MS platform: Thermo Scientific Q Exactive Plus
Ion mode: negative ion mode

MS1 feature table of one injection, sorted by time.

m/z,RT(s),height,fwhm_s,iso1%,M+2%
465.239,667,1.1e5,6,47,37
995.614,667,1.1e5,5,75,-
415.216,667,1.1e5,4,-,-
640.288,667,1.0e5,6,60,-
900.597,667,9.3e4,4,-,-
146.966,668,7.4e5,8,-,-
514.278,668,1.5e5,6,43,-
313.120,669,1.5e5,5,-,-
543.256,669,1.1e5,7,-,-
501.214,669,9.4e4,3,-,-
513.290,670,2.1e5,5,26,-
331.249,670,1.8e5,3,-,-
535.146,671,6.6e5,4,28,4
943.529,671,5.4e5,3,58,-
556.220,671,2.8e5,4,33,-
965.511,671,2.6e5,3,65,-
571.168,671,2.3e5,4,30,15
988.588,671,2.1e5,2,-,-
556.258,671,1.7e5,4,26,-
96.960,671,1.6e5,14,-,-
117.812,671,1.2e5,3,-,-
540.337,671,1.1e5,6,-,-
545.224,671,1.0e5,4,-,-
829.335,671,1.0e5,2,-,-
89.024,672,6.5e5,9,-,-
877.566,672,3.8e5,3,56,-
519.380,672,1.7e5,3,-,-
811.560,672,9.3e4,3,-,-
241.899,672,9.2e4,6,-,-
423.276,672,5.7e5,3,26,-
499.328,672,1.7e5,3,-,-
494.313,672,1.7e5,3,37,-
895.577,672,1.1e5,3,57,-
555.225,673,1.9e5,3,-,-
521.324,673,2.1e5,2,31,-
227.129,674,1.0e5,4,16,-
466.199,674,2.1e5,3,19,-
528.264,674,1.8e5,3,26,-
397.206,675,3.4e5,4,26,-
530.334,675,9.5e4,3,27,-
671.276,675,4.8e5,7,38,9
481.317,676,1.8e5,6,25,-
490.264,676,8.8e4,2,33,-
379.044,676,3.0e5,3,23,-
470.259,676,1.7e5,3,-,-
257.176,677,3.9e5,3,13,-
576.402,677,2.2e5,3,35,-
457.154,677,3.1e5,3,28,-
490.281,677,1.3e5,3,32,-
893.561,677,1.3e5,3,53,-
100.934,677,1.1e5,20,-,-
395.244,677,9.2e4,4,21,-
509.219,678,6.1e5,3,25,3
522.308,678,5.9e5,3,32,-
547.387,678,3.1e5,2,25,-
572.215,678,1.3e5,3,26,-
541.156,678,9.4e4,3,31,-
997.503,678,8.9e4,2,-,-
423.276,678,3.5e5,3,27,-
469.281,678,2.2e5,3,-,-
585.273,678,1.4e5,3,34,-
506.313,678,1.2e5,3,38,-
889.384,678,9.3e4,5,44,-
89.024,679,6.0e5,5,-,-
572.327,679,1.8e5,2,36,-
495.297,679,1.8e5,3,28,-
643.242,679,1.0e5,3,32,-
392.229,679,9.2e4,4,25,-
392.209,679,1.0e5,3,23,-
475.268,680,3.6e5,3,25,-
621.293,680,3.2e5,4,39,7
492.297,680,1.7e5,3,30,-
470.276,680,1.6e5,3,-,-
469.075,680,6.5e5,4,24,5
569.334,680,5.2e5,3,35,-
464.084,680,4.2e5,3,16,-
486.066,680,3.3e5,3,23,-
121.029,680,2.3e5,16,-,-
501.013,680,2.2e5,3,25,-
809.399,680,1.9e5,3,50,-
508.086,680,1.5e5,4,22,-
803.207,680,1.4e5,3,-,-
815.592,680,1.4e5,2,51,-
517.285,680,8.8e4,4,-,-
373.130,681,1.7e5,3,24,-
637.289,681,1.6e5,3,43,22
499.328,682,5.2e5,3,28,-
464.183,682,1.7e5,4,-,-
489.301,682,1.1e5,2,23,-
286.203,682,1.1e5,5,17,-
485.222,682,9.3e4,4,-,-
443.211,683,1.4e5,7,26,-
572.327,684,5.1e5,4,30,-
520.328,684,3.6e5,4,33,-
457.227,684,1.1e5,4,18,-
469.281,685,6.4e5,3,30,-
423.276,685,3.1e5,3,28,-
513.344,685,2.6e5,4,31,-
481.317,685,2.1e5,3,26,-
129.976,685,1.1e5,17,-,-
